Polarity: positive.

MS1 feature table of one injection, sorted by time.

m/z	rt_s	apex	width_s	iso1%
149.935	883	1.4e1	5	-
746.577	883	1.4e1	8	-
571.467	883	1.0e1	10	-
394.351	883	5.1e0	8	-
128.030	884	8.1e0	15	-
137.964	884	5.1e0	13	-
241.884	885	1.6e1	5	-
715.198	885	1.0e1	11	-
111.522	885	8.0e0	9	-
149.017	885	7.1e0	11	-
740.534	886	1.4e1	11	-
527.426	886	6.1e0	6	-
396.335	886	6.1e0	12	-
702.552	888	1.6e1	9	-
427.374	888	1.2e1	7	-
124.965	888	3.0e0	12	-
185.921	889	6.1e0	6	-
113.015	889	6.1e0	15	-
482.832	890	1.1e1	9	-
747.562	890	7.1e0	5	-
570.458	891	1.8e1	12	56
139.985	891	1.6e1	11	-
147.930	891	1.4e1	7	-
284.905	891	1.4e1	11	-
102.093	891	1.0e1	11	-
297.086	892	1.0e1	7	-
615.487	892	8.5e0	13	-
137.966	893	5.1e0	7	-
927.237	894	8.1e0	6	-
628.464	894	6.1e0	9	-
102.093	895	1.0e1	11	-
171.146	895	7.1e0	6	-
465.389	895	4.1e0	7	-
639.278	896	1.5e1	19	-
102.089	896	1.2e1	12	-
757.555	896	1.1e1	10	-
496.414	896	9.1e0	15	-
527.436	896	9.1e0	7	-
366.310	896	7.1e0	13	-
172.991	897	1.1e1	13	-
528.414	897	7.1e0	10	-
622.461	897	5.1e0	8	-
141.985	898	1.6e1	8	-
512.408	898	8.1e0	15	-
108.513	898	8.1e0	13	-
181.924	898	7.1e0	8	-
102.008	898	4.1e0	11	-
663.478	898	4.1e0	11	-
141.953	899	2.0e1	9	-
671.273	900	1.5e1	9	-
338.346	902	1.7e1	6	-
100.962	902	1.7e1	12	-
144.982	902	1.3e1	13	-
335.278	902	1.1e1	11	-
703.270	902	6.1e0	9	-
186.982	903	1.7e1	12	-
244.882	903	8.9e0	9	-
438.367	904	1.1e1	7	-
102.128	904	6.5e0	5	-
135.969	905	1.5e1	8	-
244.889	905	1.4e1	9	-
746.560	905	1.3e1	10	-
452.395	905	9.1e0	10	-
108.904	905	6.1e0	8	-
427.378	906	1.8e1	19	-
741.524	906	1.0e1	6	-
183.962	907	1.2e1	6	-
103.956	907	9.1e0	8	-
297.079	907	7.1e0	10	-
137.967	908	1.1e1	12	-
391.277	909	2.1e1	11	-
313.907	909	1.0e1	9	-
377.324	909	8.1e0	8	-
111.521	910	1.6e1	14	-
113.013	910	1.6e1	6	-
172.986	910	1.1e1	6	-
284.911	910	1.1e1	11	-
928.264	910	1.0e1	9	-
286.904	910	9.1e0	8	-
100.950	910	8.1e0	8	-
523.858	910	7.1e0	7	-
482.414	911	2.0e1	12	-
659.518	911	1.2e1	5	-
572.465	912	5.1e0	10	-
509.397	913	6.1e0	11	-
556.446	913	5.8e0	10	-
619.246	914	1.2e1	8	-
224.983	915	6.1e0	6	-
519.137	916	2.0e1	6	-
928.242	916	1.2e1	7	-
313.912	916	1.0e1	8	-
611.191	916	7.1e0	7	-
702.546	917	1.9e1	8	68
186.979	917	1.7e1	9	-
228.197	917	1.3e1	7	-
484.388	917	1.3e1	5	-
172.983	917	1.3e1	11	-
539.152	917	1.1e1	4	-
540.438	918	1.1e1	9	-
428.372	918	9.1e0	7	-
445.311	918	8.1e0	7	-
366.315	918	8.1e0	13	-
236.168	918	7.1e0	8	-
789.210	918	6.1e0	10	-
135.971	919	1.8e1	21	-
655.269	919	1.8e1	19	-
118.963	919	1.0e1	9	-
156.990	919	6.1e0	10	-
124.090	919	5.1e0	11	-
757.560	920	1.9e1	19	-
427.369	920	1.4e1	7	-
108.909	920	7.1e0	8	-
440.353	921	1.7e1	10	-
336.317	921	8.1e0	6	-
482.406	922	2.0e1	12	-
153.124	922	1.5e1	6	-
142.995	922	1.4e1	9	-
149.022	922	1.3e1	10	-
572.431	922	1.2e1	7	-
146.984	922	8.1e0	7	-
112.086	922	7.1e0	8	-
632.381	923	1.6e1	6	-
646.376	923	1.6e1	12	-
100.958	923	1.3e1	12	-
452.400	923	1.0e1	12	-
663.472	923	9.1e0	12	-
785.583	923	8.1e0	11	-
371.305	923	7.1e0	9	-
172.989	924	1.0e1	17	-
523.865	924	9.1e0	10	-
377.318	925	7.1e0	6	-
482.826	926	1.8e1	5	44
103.958	926	1.7e1	14	-
928.255	926	1.7e1	13	-
102.507	926	1.0e1	18	-
313.905	926	7.1e0	9	-
570.466	927	1.8e1	7	-
238.257	927	1.3e1	5	-
747.549	927	8.1e0	11	-
108.515	927	8.1e0	23	-
286.903	927	4.1e0	8	-
688.455	928	1.8e1	9	-
676.452	928	1.4e1	10	-
139.987	929	1.6e1	13	-
146.980	929	6.9e0	9	-
124.085	929	5.1e0	10	-
611.177	931	1.1e1	12	64
142.997	931	9.7e0	7	-
519.154	931	9.1e0	13	-
687.207	932	7.1e0	10	-
142.100	932	6.1e0	11	-
616.459	932	6.1e0	6	-
102.006	932	4.1e0	5	-
144.979	933	1.4e1	10	-
141.988	933	1.0e1	8	-
830.562	933	7.9e0	15	-
632.389	934	1.4e1	8	-
108.910	934	8.1e0	9	-
137.964	934	7.8e0	10	-
141.956	935	1.9e1	13	-
386.355	935	1.0e1	8	-
486.403	935	8.1e0	9	-
135.966	935	8.1e0	8	-
537.165	937	1.5e1	14	-
171.149	937	1.2e1	19	-
632.389	938	1.4e1	8	-
443.340	939	9.1e0	17	-
1003.266	939	8.1e0	11	-
575.415	939	7.1e0	9	-
690.435	940	2.1e1	6	-
335.274	940	1.2e1	8	-
283.268	940	9.1e0	9	-
607.329	940	6.1e0	5	-
111.520	940	6.1e0	12	-
639.163	940	5.1e0	9	-
117.961	941	1.7e1	17	-
149.022	941	1.3e1	9	-
757.545	941	1.2e1	11	-
610.186	942	1.7e1	24	-
716.207	942	1.6e1	7	-
355.292	942	7.1e0	9	-
383.364	944	1.6e1	19	-
427.386	944	1.3e1	5	-
153.126	944	7.1e0	12	-
170.098	945	1.8e1	27	-
606.332	945	1.6e1	10	-
482.828	945	1.2e1	10	-
684.198	945	9.7e0	14	-
136.020	945	9.1e0	11	-
528.415	946	1.6e1	12	-
144.983	946	1.2e1	8	-
407.929	947	1.3e1	5	-
228.199	947	1.2e1	10	-
199.176	947	1.0e1	10	-
397.219	948	1.6e1	4	-
171.146	948	1.0e1	8	-
249.183	948	8.5e0	5	-
108.513	948	6.1e0	8	-
217.107	948	5.1e0	4	-
282.280	949	2.1e1	11	-
